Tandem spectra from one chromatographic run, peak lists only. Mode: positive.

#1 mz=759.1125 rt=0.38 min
"121.065","385";
"122.067","21";
"138.091","175";
"139.095","16";
"140.067","12";
"455.990","11";
"540.006","30";
"541.011","16";
"622.028","1000";
"623.031","154";
"624.035","36";
"644.006","18"

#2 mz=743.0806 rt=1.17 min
"122.058","114";
"644.008","1000";
"645.013","226";
"646.015","46"

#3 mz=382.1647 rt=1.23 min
"84.961","77";
"138.021","74";
"156.033","89";
"174.044","55";
"184.028","860";
"185.031","58";
"188.023","24";
"192.057","33";
"202.039","1000";
"203.043","52";
"220.049","423";
"221.053","30";
"222.052","18";
"237.090","33";
"255.103","22";
"283.095","240";
"284.097","21";
"301.105","56"

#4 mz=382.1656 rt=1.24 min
"84.961","65";
"138.024","74";
"156.034","132";
"174.042","88";
"184.028","1000";
"185.034","53";
"188.025","19";
"192.052","36";
"202.039","978";
"203.040","56";
"220.049","354";
"237.093","18";
"255.105","26";
"283.096","182";
"301.110","67"

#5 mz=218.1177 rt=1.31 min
"84.960","30";
"100.079","24";
"105.070","24";
"118.942","35";
"122.058","1000";
"128.055","96";
"137.060","180";
"138.022","110";
"140.068","46";
"146.066","121";
"156.013","53";
"156.034","122";
"157.035","25";
"172.007","43";
"174.017","24";
"174.042","91";
"176.973","24";
"178.091","25"

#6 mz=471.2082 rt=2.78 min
"86.095","38";
"128.076","40";
"132.065","46";
"167.076","39";
"195.076","590";
"196.075","63";
"223.010","45";
"223.071","1000";
"224.076","93";
"232.144","54";
"276.133","43";
"294.146","106";
"322.138","79"

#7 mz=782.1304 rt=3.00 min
"128.071","28";
"143.073","29";
"144.081","1000";
"145.084","87";
"161.107","190";
"170.080","40";
"188.098","22";
"204.085","21";
"622.026","169";
"623.027","22";
"624.113","23"

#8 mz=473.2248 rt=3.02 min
"70.065","26";
"116.071","159";
"117.074","13";
"120.045","15";
"122.062","20";
"133.075","17";
"149.071","20";
"157.098","18";
"161.070","24";
"166.051","12";
"167.082","19";
"173.090","14";
"179.083","18";
"187.109","17";
"195.077","649";
"196.079","63";
"213.086","49";
"215.137","20";
"223.071","1000";
"224.075","118";
"225.076","20";
"232.145","45";
"260.140","26";
"276.132","18";
"294.145","147";
"295.145","24";
"322.139","72";
"323.143","22"

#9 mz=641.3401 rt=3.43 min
"70.066","59";
"127.087","178";
"129.103","49";
"136.075","155";
"157.098","71";
"162.056","74";
"173.091","135";
"197.128","156";
"199.110","61";
"206.118","272";
"216.100","78";
"217.117","52";
"217.156","143";
"233.129","91";
"234.113","313";
"235.146","314";
"236.147","53";
"244.095","262";
"256.165","90";
"261.124","1000";
"262.127","120";
"286.140","48";
"360.103","60";
"360.190","363";
"361.198","66";
"378.207","46";
"477.274","53";
"602.019","77"

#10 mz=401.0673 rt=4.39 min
"84.961","34";
"138.075","25";
"174.027","48";
"180.097","28";
"199.076","61";
"227.072","66";
"255.066","1000";
"256.070","190";
"257.076","32";
"265.017","26";
"273.984","26";
"274.038","448";
"274.232","30";
"283.043","300";
"284.039","28";
"293.012","258";
"294.014","33";
"301.038","49";
"311.023","387";
"312.025","60";
"313.026","37";
"328.995","36";
"329.035","602";
"330.040","50";
"339.016","98";
"347.041","49"

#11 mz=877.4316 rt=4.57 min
"130.066","177";
"155.083","154";
"159.091","362";
"228.134","407";
"229.119","229";
"242.114","177";
"246.146","448";
"256.143","197";
"284.139","647";
"301.118","145";
"301.165","150";
"315.146","138";
"400.198","144";
"412.201","368";
"413.200","152";
"470.149","209";
"487.188","146";
"513.274","151";
"529.279","1000";
"530.282","261";
"586.249","152";
"682.305","154";
"685.319","152";
"699.332","332";
"781.373","154";
"798.397","505";
"799.401","229";
"840.393","158"

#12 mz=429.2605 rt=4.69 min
"86.098","37";
"119.085","44";
"142.938","172";
"143.086","36";
"180.097","48";
"191.101","38";
"304.108","42";
"429.261","1000"

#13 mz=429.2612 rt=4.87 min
"160.043","45";
"160.120","65";
"267.089","57";
"293.210","47";
"427.243","412";
"429.259","1000"

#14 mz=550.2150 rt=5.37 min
"231.135","55";
"395.220","55";
"411.226","308";
"412.221","72";
"429.232","262";
"430.235","72";
"447.242","674";
"448.246","142";
"465.248","98";
"509.188","452";
"510.189","136";
"527.201","1000";
"528.208","341";
"529.208","59";
"545.207","281";
"546.212","71";
"547.209","67";
"547.323","115";
"548.328","89"

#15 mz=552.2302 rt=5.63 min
"133.103","42";
"147.118","39";
"161.133","59";
"163.148","81";
"175.149","46";
"201.164","62";
"215.179","36";
"349.062","37";
"357.278","44";
"395.226","810";
"396.227","237";
"397.240","39";
"413.237","950";
"414.242","247";
"431.246","370";
"432.249","73";
"449.256","91";
"493.193","1000";
"494.200","245";
"495.191","99";
"511.205","912";
"512.207","232";
"513.207","68";
"529.216","522";
"530.218","158";
"531.214","40";
"547.222","53";
"550.389","42"

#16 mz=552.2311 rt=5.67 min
"120.080","65";
"166.087","157";
"227.142","47";
"317.228","60";
"335.236","183";
"353.251","70";
"357.279","76";
"395.227","709";
"396.231","235";
"413.237","963";
"414.241","222";
"431.248","357";
"432.249","85";
"449.261","112";
"493.194","843";
"494.198","226";
"495.194","81";
"511.203","1000";
"512.208","275";
"513.207","71";
"518.326","75";
"529.214","824";
"530.219","261";
"531.215","107";
"532.215","46";
"536.343","59";
"547.226","201";
"548.226","50"

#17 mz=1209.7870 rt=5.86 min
"435.253","51";
"465.252","11";
"817.491","63";
"818.498","23";
"819.366","12";
"819.509","1000";
"820.514","489";
"821.518","198";
"822.523","69";
"823.502","27";
"824.528","11"

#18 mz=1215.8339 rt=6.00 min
"435.249","234";
"436.252","55";
"437.260","10";
"447.244","17";
"465.254","11";
"819.509","570";
"820.372","12";
"820.511","666";
"821.522","1000";
"822.526","462";
"823.530","231";
"824.536","87";
"825.526","198";
"826.528","98";
"827.529","43";
"837.520","18";
"838.521","34";
"839.523","19";
"1212.802","13"

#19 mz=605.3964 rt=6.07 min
"309.258","99";
"325.254","229";
"326.256","82";
"353.246","94";
"355.264","98";
"371.257","245";
"372.262","86";
"400.245","312";
"400.746","102";
"408.242","875";
"408.745","479";
"409.250","640";
"409.751","240";
"410.247","75";
"410.749","46";
"411.249","77";
"417.248","378";
"417.752","182";
"418.253","243";
"418.756","64";
"426.252","1000";
"426.754","610";
"427.218","323";
"427.253","245";
"428.222","92";
"445.227","487";
"446.229","141";
"463.238","89"

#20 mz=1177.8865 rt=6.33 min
"195.138","13";
"215.180","12";
"243.211","13";
"321.258","13";
"339.269","96";
"340.272","25";
"357.280","1000";
"357.816","12";
"358.283","408";
"359.286","51";
"375.290","274";
"376.293","70";
"393.300","31";
"767.582","44";
"768.586","23";
"785.593","216";
"786.596","116";
"787.599","32"

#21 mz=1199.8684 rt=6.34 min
"357.280","19";
"413.267","190";
"414.270","55";
"415.283","1000";
"416.286","259";
"417.289","42";
"433.293","126";
"434.296","33";
"608.419","14";
"608.922","13";
"807.575","172";
"808.578","93";
"809.582","25"

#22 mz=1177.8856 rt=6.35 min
"339.269","70";
"340.272","17";
"355.264","23";
"357.280","1000";
"358.283","291";
"359.286","37";
"373.274","34";
"374.278","10";
"375.290","186";
"376.293","52";
"393.301","21";
"767.582","28";
"768.586","15";
"783.578","19";
"784.581","11";
"785.593","138";
"786.597","71";
"787.600","18"

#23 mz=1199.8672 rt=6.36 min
"357.280","20";
"413.267","662";
"414.270","196";
"415.282","1000";
"416.286","261";
"417.289","39";
"433.293","124";
"434.296","36";
"608.417","15";
"608.918","12";
"805.556","19";
"806.562","11";
"807.574","148";
"808.578","78";
"809.581","21"

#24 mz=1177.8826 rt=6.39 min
"195.137","13";
"215.179","10";
"337.253","14";
"339.271","57";
"340.272","17";
"355.264","80";
"356.268","35";
"357.279","1000";
"358.283","294";
"359.284","44";
"373.274","123";
"374.277","52";
"375.290","141";
"376.295","35";
"393.298","18";
"766.573","14";
"767.580","21";
"783.572","36";
"784.581","39";
"785.592","74";
"786.600","35"

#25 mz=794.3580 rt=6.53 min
"214.881","39";
"292.205","116";
"352.226","102";
"614.284","41";
"674.313","169";
"734.340","339";
"735.347","178";
"736.344","46";
"794.359","1000"

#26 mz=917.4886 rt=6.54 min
"917.340","22";
"917.489","1000"

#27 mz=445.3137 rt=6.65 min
"163.074","24";
"165.091","121";
"445.315","1000"

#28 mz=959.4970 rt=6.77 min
"229.074","42";
"959.501","1000"

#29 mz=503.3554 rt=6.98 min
"443.252","28";
"501.356","101";
"503.355","1000"

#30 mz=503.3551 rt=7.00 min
"444.227","14";
"501.352","109";
"503.357","1000"

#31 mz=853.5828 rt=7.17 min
"853.585","1000"

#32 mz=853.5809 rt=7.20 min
"853.586","1000"

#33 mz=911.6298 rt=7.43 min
"911.629","1000"

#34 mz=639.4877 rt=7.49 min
"171.018","45";
"213.997","46";
"321.215","249";
"322.218","54";
"339.221","720";
"340.226","142";
"343.219","44";
"346.245","50";
"357.232","1000";
"358.235","181";
"375.242","338";
"639.483","161"

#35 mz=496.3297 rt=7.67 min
"415.250","48";
"493.314","80";
"496.330","1000"

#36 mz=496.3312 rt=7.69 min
"496.330","1000";
"496.831","494"

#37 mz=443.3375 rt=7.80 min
"107.081","53";
"133.100","46";
"161.132","54";
"179.070","127";
"379.042","61";
"443.335","1000"

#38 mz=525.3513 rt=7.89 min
"104.107","41";
"447.284","44";
"525.353","1000"

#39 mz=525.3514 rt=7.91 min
"117.091","21";
"525.352","1000"

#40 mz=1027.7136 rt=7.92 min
"1027.710","1000"

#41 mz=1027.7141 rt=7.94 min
"1027.715","1000"

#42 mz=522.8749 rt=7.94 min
"117.091","411";
"175.134","447";
"389.256","563";
"447.308","1000"

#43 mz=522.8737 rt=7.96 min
"80.951","975";
"331.214","1000"

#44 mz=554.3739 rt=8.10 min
"117.055","55";
"339.291","118";
"551.632","186";
"552.647","60";
"554.371","1000"

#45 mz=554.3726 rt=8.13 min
"117.059","24";
"339.291","17";
"389.245","28";
"551.625","38";
"552.637","26";
"554.374","1000"

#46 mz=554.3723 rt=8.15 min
"117.091","12";
"339.292","12";
"389.248","14";
"447.289","15";
"505.334","10";
"551.636","16";
"554.372","1000"

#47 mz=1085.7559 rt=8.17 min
"1085.618","46";
"1085.757","1000"

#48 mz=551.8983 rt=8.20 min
"389.262","991";
"447.292","1000";
"448.300","940";
"505.347","667"

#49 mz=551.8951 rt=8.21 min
"313.197","1000";
"339.287","950"

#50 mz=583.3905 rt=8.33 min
"583.393","1000"

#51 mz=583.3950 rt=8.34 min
"117.091","20";
"184.890","24";
"583.392","1000"

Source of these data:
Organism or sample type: Acinonyx jubatus
Instrument: maXis
Material: feces
Method: C18 positive ESI maXis
Treatment: diet change to new meat diet
Time: Day 10
Health: healthy
Data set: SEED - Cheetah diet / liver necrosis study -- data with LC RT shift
